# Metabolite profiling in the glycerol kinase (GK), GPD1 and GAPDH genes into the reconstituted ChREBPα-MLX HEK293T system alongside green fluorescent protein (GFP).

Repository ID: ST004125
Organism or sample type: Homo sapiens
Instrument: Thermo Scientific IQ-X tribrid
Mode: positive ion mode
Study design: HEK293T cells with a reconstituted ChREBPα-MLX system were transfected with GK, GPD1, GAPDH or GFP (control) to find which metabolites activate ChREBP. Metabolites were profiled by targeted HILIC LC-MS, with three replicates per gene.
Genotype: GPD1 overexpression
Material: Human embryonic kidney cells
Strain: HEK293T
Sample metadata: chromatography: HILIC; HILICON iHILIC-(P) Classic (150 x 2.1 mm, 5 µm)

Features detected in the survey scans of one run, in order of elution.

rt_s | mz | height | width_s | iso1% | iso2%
898 | 508.848 | 2.4e5 | 13 | 7 | -
898 | 570.848 | 2.3e5 | 14 | 6 | -
898 | 592.830 | 2.3e5 | 14 | 7 | -
898 | 720.776 | 2.0e5 | 13 | - | -
898 | 420.868 | 2.0e5 | 16 | - | -
898 | 676.812 | 1.8e5 | 13 | - | -
898 | 698.795 | 1.7e5 | 13 | 9 | -
898 | 128.958 | 1.6e5 | 20 | - | -
898 | 654.831 | 1.5e5 | 13 | - | -
898 | 128.959 | 1.5e5 | 17 | - | -
898 | 826.741 | 1.3e5 | 13 | 12 | -
898 | 906.777 | 1.3e5 | 9 | 13 | -
898 | 128.948 | 1.3e5 | 22 | - | -
898 | 276.915 | 1.1e5 | 17 | - | -
898 | 632.849 | 1.1e5 | 13 | - | -
898 | 316.922 | 1.1e5 | 16 | - | -
898 | 822.795 | 8.9e4 | 9 | - | -
898 | 990.759 | 8.4e4 | 13 | - | -
898 | 358.894 | 7.4e4 | 13 | - | -
898 | 928.759 | 7.0e4 | 9 | - | -
898 | 950.741 | 6.5e4 | 9 | - | -
898 | 866.733 | 6.3e4 | 14 | - | -
898 | 422.886 | 5.2e4 | 16 | - | -
898 | 844.777 | 5.0e4 | 9 | - | -
898 | 462.879 | 3.7e4 | 13 | - | -
898 | 136.048 | 3.5e4 | 19 | - | -
900 | 464.884 | 1.8e5 | 13 | - | -
900 | 212.936 | 1.8e5 | 17 | - | -
900 | 130.958 | 1.3e5 | 23 | - | -
900 | 104.992 | 1.3e5 | 20 | - | -
900 | 548.866 | 1.1e5 | 13 | - | -
900 | 526.884 | 1.0e5 | 16 | - | -
900 | 128.961 | 6.3e4 | 17 | - | -
901 | 798.751 | 7.4e4 | 11 | - | -
901 | 820.733 | 6.9e4 | 11 | - | -
901 | 758.733 | 6.2e4 | 11 | - | -
901 | 970.664 | 5.7e4 | 14 | - | -
901 | 87.977 | 5.2e4 | 19 | - | -
901 | 842.714 | 5.0e4 | 9 | - | -
901 | 948.682 | 4.4e4 | 11 | - | -
